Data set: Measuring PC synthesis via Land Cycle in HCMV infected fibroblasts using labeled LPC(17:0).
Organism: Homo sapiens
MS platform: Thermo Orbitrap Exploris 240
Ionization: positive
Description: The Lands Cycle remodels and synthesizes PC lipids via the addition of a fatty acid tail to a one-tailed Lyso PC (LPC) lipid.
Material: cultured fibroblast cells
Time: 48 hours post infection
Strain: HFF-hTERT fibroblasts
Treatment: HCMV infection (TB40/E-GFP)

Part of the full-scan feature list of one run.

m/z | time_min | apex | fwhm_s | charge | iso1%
484.3842 | 26.68 | 1.2e5 | 16 | - | -
674.5042 | 26.68 | 1.1e5 | 15 | 1 | 50
595.3713 | 26.68 | 5.4e4 | 5 | 2 | 115
399.2506 | 26.69 | 1.2e5 | 14 | - | -
440.3581 | 26.69 | 8.7e4 | 22 | - | -
258.2699 | 26.69 | 6.2e4 | 4 | - | -
490.3161 | 26.69 | 5.5e4 | 16 | - | -
586.4522 | 26.70 | 2.0e5 | 16 | 1 | 42
642.3420 | 26.70 | 1.2e5 | 16 | 1 | 43
425.2145 | 26.70 | 1.0e5 | 16 | - | -
543.4296 | 26.70 | 7.4e4 | 16 | - | -
424.3633 | 26.70 | 5.1e4 | 21 | - | -
707.3547 | 26.72 | 7.5e4 | 9 | 1 | 53
396.3320 | 26.72 | 7.3e4 | 15 | - | -
703.4028 | 26.72 | 6.8e4 | 11 | - | -
468.3893 | 26.72 | 6.6e4 | 17 | - | -
767.4119 | 26.72 | 6.3e4 | 9 | - | -
335.2790 | 26.72 | 5.9e4 | 16 | - | -
498.3999 | 26.73 | 1.4e5 | 17 | 1 | 41
414.2638 | 26.73 | 7.9e4 | 12 | - | -
762.4565 | 26.73 | 7.7e4 | 12 | - | -
908.5502 | 26.73 | 6.0e4 | 16 | 1 | 70
952.5767 | 26.73 | 5.6e4 | 13 | 1 | 91
658.5096 | 26.74 | 9.6e4 | 15 | 1 | 54
600.4679 | 26.74 | 8.7e4 | 12 | 1 | 36
644.4938 | 26.74 | 7.6e4 | 15 | - | -
571.4607 | 26.74 | 5.2e4 | 17 | - | -
556.4416 | 26.76 | 9.9e4 | 15 | - | -
504.3529 | 26.76 | 8.5e4 | 12 | - | -
410.3476 | 26.76 | 7.6e4 | 20 | - | -
210.1205 | 26.76 | 6.3e4 | 7 | - | -
776.4723 | 26.76 | 6.1e4 | 10 | - | -
820.4980 | 26.76 | 5.6e4 | 6 | 1 | 50
475.2969 | 26.77 | 2.0e5 | 11 | 1 | 31
403.2326 | 26.77 | 1.3e5 | 16 | 1 | 18
454.3737 | 26.77 | 1.2e5 | 12 | - | -
864.5238 | 26.77 | 8.9e4 | 5 | 1 | 38
702.5355 | 26.77 | 7.9e4 | 12 | 1 | 53
576.4173 | 26.77 | 6.0e4 | 8 | - | -
363.1719 | 26.77 | 5.5e4 | 8 | - | -
497.2789 | 26.79 | 1.3e5 | 12 | 1 | 36
614.4834 | 26.79 | 1.3e5 | 15 | - | -
519.2608 | 26.79 | 9.0e4 | 12 | 1 | 30
492.3237 | 26.79 | 7.9e4 | 9 | - | -
355.0698 | 26.79 | 6.0e4 | 38 | - | -
419.2345 | 26.80 | 7.1e4 | 8 | - | -
570.4572 | 26.81 | 1.5e5 | 16 | - | -
228.2321 | 26.81 | 6.2e4 | 15 | - | -
374.3628 | 26.81 | 5.8e4 | 29 | - | -
500.3944 | 26.83 | 2.4e5 | 15 | 1 | 29
358.3678 | 26.83 | 1.6e5 | 16 | 1 | 27
430.3889 | 26.83 | 7.4e4 | 11 | - | -
526.4312 | 26.84 | 1.9e5 | 14 | 1 | 29
482.4050 | 26.84 | 1.4e5 | 16 | 1 | 26
672.5248 | 26.84 | 6.6e4 | 13 | - | -
349.2948 | 26.84 | 5.6e4 | 14 | - | -
394.3526 | 26.84 | 5.3e4 | 11 | - | -
371.1011 | 26.85 | 8.3e4 | 10 | - | -
420.3319 | 26.87 | 5.2e4 | 16 | - | -
438.3788 | 26.88 | 1.2e5 | 10 | 1 | 23
628.4989 | 26.88 | 9.6e4 | 12 | - | -
584.4730 | 26.90 | 1.3e5 | 15 | 1 | 37
251.0467 | 26.90 | 1.2e5 | 20 | - | -
540.4468 | 26.91 | 1.3e5 | 13 | - | -
699.2544 | 26.91 | 8.7e4 | 28 | - | -
396.3472 | 26.91 | 7.2e4 | 9 | - | -
460.3056 | 26.91 | 5.0e4 | 12 | - | -
511.5196 | 26.92 | 1.3e5 | 16 | 1 | 42
496.4206 | 26.92 | 1.1e5 | 14 | 1 | 28
622.5149 | 26.92 | 1.1e5 | 7 | 1 | 39
282.2790 | 26.94 | 9.4e4 | 20 | - | -
687.1992 | 26.95 | 1.1e5 | 34 | - | -
377.2152 | 26.95 | 9.7e4 | 69 | - | -
313.2736 | 26.96 | 1.9e5 | 16 | 1 | 22
490.2280 | 26.96 | 8.2e4 | 30 | - | -
452.3945 | 26.96 | 7.5e4 | 16 | - | -
425.1742 | 26.96 | 7.3e4 | 12 | - | -
593.4421 | 26.96 | 5.3e4 | 6 | - | -
372.3471 | 26.98 | 8.0e4 | 17 | - | -
628.1944 | 26.98 | 7.1e4 | 7 | 1 | 41
380.3522 | 26.99 | 1.3e5 | 15 | - | -
520.3631 | 26.99 | 7.0e4 | 62 | - | -
399.3661 | 27.01 | 1.5e5 | 16 | - | -
286.3014 | 27.01 | 1.2e5 | 7 | - | -
257.2609 | 27.01 | 7.9e4 | 16 | - | -
539.5508 | 27.02 | 9.4e4 | 20 | 1 | 48
397.2916 | 27.02 | 5.6e4 | 7 | - | -
278.2453 | 27.03 | 4.9e5 | 20 | 1 | 21
353.2661 | 27.03 | 2.5e5 | 15 | 1 | 20
398.3628 | 27.06 | 4.7e5 | 18 | - | -
563.4280 | 27.06 | 6.3e4 | 16 | - | -
394.2224 | 27.07 | 4.0e5 | 95 | - | -
420.3448 | 27.07 | 1.2e5 | 12 | 1 | 28
422.2173 | 27.07 | 6.9e4 | 49 | - | -
270.2790 | 27.07 | 6.3e4 | 19 | - | -
437.2726 | 27.09 | 1.0e5 | 85 | - | -
702.2130 | 27.14 | 1.1e5 | 4 | 1 | 38
382.3008 | 27.17 | 1.0e5 | 11 | - | -
437.3237 | 27.17 | 7.0e4 | 11 | - | -
381.1672 | 27.18 | 1.9e5 | 71 | - | -
